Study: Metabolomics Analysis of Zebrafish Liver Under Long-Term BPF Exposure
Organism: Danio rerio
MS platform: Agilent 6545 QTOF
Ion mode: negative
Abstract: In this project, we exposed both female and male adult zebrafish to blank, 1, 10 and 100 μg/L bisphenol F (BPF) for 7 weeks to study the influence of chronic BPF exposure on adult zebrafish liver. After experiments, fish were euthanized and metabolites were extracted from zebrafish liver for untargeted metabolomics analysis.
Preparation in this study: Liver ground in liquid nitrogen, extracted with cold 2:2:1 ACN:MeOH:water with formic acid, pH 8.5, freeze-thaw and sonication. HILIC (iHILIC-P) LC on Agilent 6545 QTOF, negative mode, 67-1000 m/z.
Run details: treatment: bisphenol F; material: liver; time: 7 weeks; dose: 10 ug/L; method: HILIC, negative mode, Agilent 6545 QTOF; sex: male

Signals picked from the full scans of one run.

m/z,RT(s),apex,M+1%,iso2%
130.1,363,1.1e3,-,-
499.1,363,8.0e2,-,-
124.0,364,1.1e5,2,3
749.1,364,5.2e2,-,-
999.1,364,3.0e2,-,-
249.0,365,8.5e3,5,7
80.0,365,2.7e3,-,-
624.1,365,4.7e2,-,-
874.1,365,4.6e2,-,-
318.1,371,5.3e2,-,-
87.0,372,3.9e2,-,-
165.0,372,2.7e2,-,-
298.0,373,4.2e3,15,13
271.0,374,6.9e2,-,-
293.1,374,3.7e2,-,-
376.0,376,7.6e2,-,-
272.9,377,2.8e2,-,-
310.9,377,2.5e2,-,-
208.9,378,3.7e2,-,-
173.0,379,6.3e3,10,7
232.9,379,8.9e2,-,-
157.1,379,3.3e2,-,-
154.9,380,1.2e3,-,-
808.1,380,3.8e2,-,-
403.6,380,3.8e2,-,-
154.1,381,2.1e3,-,-
195.1,381,1.2e3,-,-
121.0,381,3.9e2,-,-
319.0,385,2.5e3,16,-
313.1,385,9.6e2,-,-
291.1,385,6.3e2,-,-
145.1,386,1.7e4,5,-
127.1,386,6.6e2,-,-
97.0,387,5.5e2,-,-
167.0,387,4.3e2,-,-
157.1,389,3.0e2,-,-
87.0,389,2.7e2,-,-
305.0,390,6.3e2,-,-
131.0,391,3.9e3,-,-
129.0,391,3.6e2,-,-
191.0,393,9.4e2,-,-
237.1,393,3.7e2,-,-
209.0,393,3.5e2,-,-
173.0,394,2.9e2,-,-
179.1,395,3.8e2,-,-
209.0,395,3.4e2,-,-
664.1,395,3.0e2,-,-
104.0,398,7.2e2,-,-
175.0,398,3.6e2,-,-
165.0,398,2.8e2,-,-
346.1,399,6.5e3,10,-
424.0,399,3.9e2,-,-
79.0,400,5.6e2,-,-
189.0,400,3.7e2,-,-
111.0,401,7.1e2,-,-
306.1,402,1.3e4,11,4
328.1,403,3.5e2,-,-
97.0,403,3.2e2,-,-
87.0,403,2.5e2,-,-
102.1,405,1.6e3,-,-
320.0,405,1.4e3,-,-
293.1,405,5.1e2,-,-
146.0,406,3.3e4,4,-
128.0,407,7.5e2,-,-
662.1,408,2.0e3,26,-
540.1,408,4.8e2,-,-
488.2,409,2.2e3,20,-
165.0,409,2.8e2,-,-
237.1,410,2.7e2,-,-
341.1,411,5.2e2,-,-
293.2,411,3.9e2,-,-
214.1,412,3.6e2,-,-
161.0,413,1.4e3,-,-
157.1,413,3.7e2,-,-
179.1,413,3.6e2,-,-
132.0,417,4.3e3,-,-
143.1,417,3.5e2,-,-
88.0,419,3.8e2,-,-
173.0,421,5.0e3,-,-
103.0,421,6.8e2,-,-
165.0,422,3.4e2,-,-
154.1,423,7.0e2,-,-
97.0,423,4.2e2,-,-
121.0,423,2.8e2,-,-
154.9,424,1.0e3,-,-
174.0,424,6.5e2,-,-
244.1,424,3.8e2,-,-
169.1,424,2.8e2,-,-
179.1,425,7.7e2,-,-
171.0,427,9.8e2,-,-
117.0,427,8.8e2,-,-
134.0,429,3.6e2,-,-
237.1,429,3.2e2,-,-
232.9,430,7.2e2,-,-
147.0,432,1.2e3,-,-
323.0,432,6.7e2,-,-
101.0,434,5.9e2,-,-
91.0,435,1.9e3,-,-
193.0,435,3.7e2,-,-
145.0,436,2.4e3,-,-
87.0,436,2.7e2,-,-
606.1,440,1.6e3,20,-
347.0,444,3.0e3,11,-
503.2,446,1.4e3,29,-
426.0,446,1.3e3,-,-
341.1,447,7.9e2,-,-
333.1,451,5.1e2,-,-
84.0,452,5.0e3,-,-
91.0,452,1.6e3,-,-
237.0,454,5.9e2,-,-
97.0,455,2.1e3,-,-
194.9,455,2.8e2,-,-
89.0,456,4.2e2,-,-
81.0,456,3.6e2,-,-
115.0,457,2.2e3,-,-
207.0,457,3.3e2,-,-
133.0,458,4.2e4,4,1
153.0,458,1.8e3,-,-
71.0,458,3.5e2,-,-
560.9,458,2.9e2,-,-
79.0,459,7.9e2,-,-
91.0,460,1.5e3,-,-
259.0,461,8.0e2,-,-
252.9,462,4.0e2,-,-
115.1,467,3.9e2,-,-
289.0,470,6.2e2,-,-
565.0,471,1.2e3,-,-
87.0,472,3.1e2,-,-
665.2,474,1.2e3,40,-
293.2,475,3.4e2,-,-
169.0,477,3.9e3,-,-
96.0,477,3.6e2,-,-
154.9,478,4.7e2,-,-
362.1,478,4.3e2,-,-
232.9,478,3.2e2,-,-
560.9,478,3.0e2,-,-
116.9,480,1.5e3,-,-
173.0,481,2.4e3,-,-
91.0,481,1.7e3,-,-
194.9,483,1.9e3,-,-
149.0,484,5.6e2,-,-
91.0,485,1.8e3,-,-
506.0,485,5.0e2,-,-
259.0,486,1.8e3,-,-
163.0,486,4.7e2,-,-
272.9,487,4.4e2,-,-
270.9,488,2.1e3,-,-
348.9,488,4.4e2,-,-
357.0,488,4.1e2,-,-
139.0,489,6.2e2,-,-
196.9,490,7.0e2,-,-
272.9,492,3.3e2,-,-
80.0,494,9.0e2,-,-
216.9,495,4.4e2,-,-
97.0,496,4.3e4,1,4
194.9,496,2.2e4,2,7
174.9,496,2.7e3,-,-
264.9,498,7.0e2,-,-
252.9,500,1.2e3,-,-
143.9,500,4.1e2,-,-
167.0,501,8.4e2,-,-
89.0,502,3.9e3,-,-
157.1,502,3.1e2,-,-
173.0,505,2.6e3,-,-
283.3,505,5.2e2,-,-
154.9,505,5.0e2,-,-
96.0,506,4.0e2,-,-
91.0,507,1.8e3,-,-
189.0,508,1.0e3,-,-
175.0,508,4.5e2,-,-
174.0,508,2.8e2,-,-
119.0,512,1.7e3,-,-
293.2,513,3.6e2,-,-
97.0,513,3.3e2,-,-
166.1,513,3.1e2,-,-
91.0,514,1.7e3,-,-
611.1,515,3.5e2,-,-
143.1,519,2.6e2,-,-
91.0,522,1.6e3,-,-
188.9,532,3.7e2,-,-
91.0,536,1.7e3,-,-
117.0,539,5.8e3,-,-
101.0,539,5.5e3,-,-
161.0,539,2.0e3,-,-
73.0,539,1.8e3,-,-
182.9,539,6.9e2,-,-
138.9,540,6.9e2,-,-
143.1,541,2.9e2,-,-
204.9,543,3.3e2,-,-
188.9,545,4.2e2,-,-
101.0,546,7.7e3,-,-
145.0,546,1.9e3,-,-
123.0,547,1.1e3,-,-
167.0,547,7.3e2,-,-
85.0,549,2.5e2,-,-
294.9,557,3.2e2,-,-
173.1,561,3.2e2,-,-
194.9,567,6.8e2,-,-
91.0,574,1.6e3,-,-
91.0,585,1.5e3,-,-
166.1,585,3.2e2,-,-
560.9,586,3.5e2,-,-
91.0,591,1.5e3,-,-
121.0,592,2.7e2,-,-
157.1,596,2.6e2,-,-
97.0,602,3.0e2,-,-
173.0,605,1.8e3,-,-
293.2,605,3.2e2,-,-
238.9,606,4.2e2,-,-
96.0,607,4.4e2,-,-
115.1,616,4.2e2,-,-
145.0,619,3.3e2,-,-
154.9,621,3.6e2,-,-
143.1,624,3.3e2,-,-
293.2,624,3.0e2,-,-
107.9,627,2.9e2,-,-
115.1,629,3.7e2,-,-
157.1,631,2.8e2,-,-
143.1,641,3.3e2,-,-
157.1,641,2.7e2,-,-
157.1,650,3.2e2,-,-
133.0,656,2.6e2,-,-
115.1,662,3.2e2,-,-
250.0,666,3.3e2,-,-
116.9,675,3.2e2,-,-
283.3,677,4.0e2,-,-
293.2,683,3.1e2,-,-
89.0,685,3.7e2,-,-
115.1,689,3.4e2,-,-
116.9,690,3.3e2,-,-
123.9,694,3.2e2,-,-
560.9,697,3.1e2,-,-
250.0,700,3.2e2,-,-
107.9,708,3.0e2,-,-
293.2,723,2.9e2,-,-
191.0,729,1.0e3,-,-
89.0,731,3.8e2,-,-
115.1,736,3.1e2,-,-
133.0,745,2.5e2,-,-
194.9,747,2.5e2,-,-
339.9,749,3.0e2,-,-
81.0,750,2.6e2,-,-
89.0,774,3.3e2,-,-
250.0,779,2.9e2,-,-
293.2,782,2.9e2,-,-
77.0,793,3.4e2,-,-
89.0,797,3.1e2,-,-
173.0,800,3.1e2,-,-
339.9,803,2.6e2,-,-
283.3,815,4.2e2,-,-
234.9,832,3.6e2,-,-
97.0,836,1.4e3,-,-
283.3,836,3.1e2,-,-
175.0,837,5.5e3,-,-
156.9,840,8.4e2,-,-
77.0,865,2.5e2,-,-
234.9,868,3.0e2,-,-
283.3,872,3.4e2,-,-
123.9,897,2.5e2,-,-
96.0,917,2.7e2,-,-
123.9,929,3.2e2,-,-
283.3,930,2.6e2,-,-
293.2,957,5.4e2,-,-
154.9,959,4.8e2,-,-
85.0,959,3.0e2,-,-
337.9,960,2.4e3,-,-
91.0,960,1.8e3,-,-
96.0,960,3.4e2,-,-
249.0,961,4.1e4,-,-
119.0,964,3.9e4,-,-
967.0,964,1.0e3,-,-
325.0,967,3.4e2,-,-
265.0,974,2.9e2,-,-
246.0,981,2.9e2,-,-
281.0,985,3.2e2,-,-
491.0,987,3.4e2,-,-
103.0,990,3.5e2,-,-
85.0,1002,2.9e2,-,-
119.0,1007,1.3e4,-,-
415.0,1009,2.6e2,-,-
246.0,1011,3.3e2,-,-
196.0,1016,3.1e2,-,-
119.0,1023,1.3e4,-,-
103.0,1026,3.7e2,-,-
95.0,1028,2.5e2,-,-
491.0,1030,3.0e2,-,-
325.0,1030,2.6e2,-,-
196.0,1035,3.4e2,-,-
265.0,1038,2.7e2,-,-
183.0,1045,2.9e2,-,-
119.0,1046,1.3e4,-,-
246.0,1049,3.0e2,-,-
85.0,1054,3.2e2,-,-
119.0,1055,1.3e4,-,-
95.0,1057,2.8e2,-,-
85.0,1063,3.5e2,-,-
95.0,1067,2.9e2,-,-
119.0,1070,1.3e4,-,-
196.0,1071,3.1e2,-,-
85.0,1075,3.3e2,-,-
119.0,1081,1.3e4,-,-
196.0,1086,2.9e2,-,-
246.0,1087,3.6e2,-,-
491.0,1087,3.1e2,-,-
119.0,1090,1.3e4,-,-
103.0,1093,4.9e2,-,-
196.0,1095,3.3e2,-,-
495.0,1096,2.6e2,-,-
119.0,1109,1.3e4,-,-
119.0,1112,1.3e4,-,-
491.0,1115,2.7e2,-,-
196.0,1118,3.7e2,-,-
325.0,1120,3.3e2,-,-
119.0,1123,1.3e4,-,-
95.0,1124,3.7e2,-,-
119.0,1129,1.3e4,-,-
196.0,1131,3.6e2,-,-
95.0,1133,3.4e2,-,-
119.0,1137,1.2e4,-,-
491.0,1142,3.2e2,-,-
183.0,1148,2.9e2,-,-
246.0,1150,3.1e2,-,-
119.0,1152,1.3e4,-,-
119.0,1157,1.2e4,-,-
325.0,1157,3.0e2,-,-
119.0,1163,1.2e4,-,-
95.0,1166,2.9e2,-,-
246.0,1169,3.1e2,-,-
119.0,1172,1.2e4,-,-
196.0,1178,3.5e2,-,-
119.0,1180,1.2e4,-,-
246.0,1182,2.7e2,-,-
325.0,1186,2.9e2,-,-
491.0,1187,3.4e2,-,-
95.0,1189,3.3e2,-,-
183.0,1192,3.1e2,-,-
119.0,1196,1.2e4,-,-
325.0,1200,2.7e2,-,-
95.0,1210,3.0e2,-,-
119.0,1212,1.2e4,-,-
196.0,1219,3.4e2,-,-
119.0,1232,1.2e4,-,-
85.0,1232,3.6e2,-,-
491.0,1241,2.8e2,-,-
119.0,1258,1.2e4,-,-
95.0,1259,3.1e2,-,-
196.0,1259,3.0e2,-,-
246.0,1260,3.2e2,-,-
85.0,1265,4.0e2,-,-
129.0,1269,2.5e2,-,-
95.0,1270,3.2e2,-,-
265.0,1272,2.7e2,-,-
325.0,1276,3.3e2,-,-
95.0,1279,2.8e2,-,-
183.0,1284,2.9e2,-,-
129.0,1285,2.7e2,-,-
957.0,1286,2.8e2,-,-
119.0,1287,1.2e4,-,-
491.0,1294,3.2e2,-,-
196.0,1294,2.9e2,-,-
495.0,1296,2.6e2,-,-
119.0,1300,1.2e4,-,-
119.0,1305,1.2e4,-,-
129.0,1307,3.2e2,-,-
325.0,1311,3.0e2,-,-
196.0,1318,2.6e2,-,-
119.0,1322,1.2e4,-,-
246.0,1322,3.3e2,-,-
196.0,1327,3.4e2,-,-
183.0,1330,3.2e2,-,-
957.0,1330,2.8e2,-,-
196.0,1338,3.3e2,-,-
129.0,1345,3.4e2,-,-
119.0,1350,1.2e4,-,-
85.0,1351,3.3e2,-,-
119.0,1356,1.2e4,-,-
103.0,1359,4.9e2,-,-
491.0,1359,3.3e2,-,-
495.0,1362,2.6e2,-,-
325.0,1366,3.5e2,-,-
95.0,1367,3.4e2,-,-
957.0,1368,2.5e2,-,-
119.0,1373,1.2e4,-,-
246.0,1387,2.7e2,-,-
183.0,1389,3.1e2,-,-
119.0,1390,1.2e4,-,-
196.0,1391,3.3e2,-,-
95.0,1394,2.9e2,-,-
119.0,1401,1.2e4,-,-
495.0,1403,2.8e2,-,-
85.0,1408,3.2e2,-,-
325.0,1410,2.8e2,-,-
119.0,1411,1.2e4,-,-
246.0,1413,2.8e2,-,-
196.0,1418,3.9e2,-,-
119.0,1424,1.1e4,-,-
325.0,1427,2.9e2,-,-
119.0,1432,1.2e4,-,-
119.0,1435,1.2e4,-,-
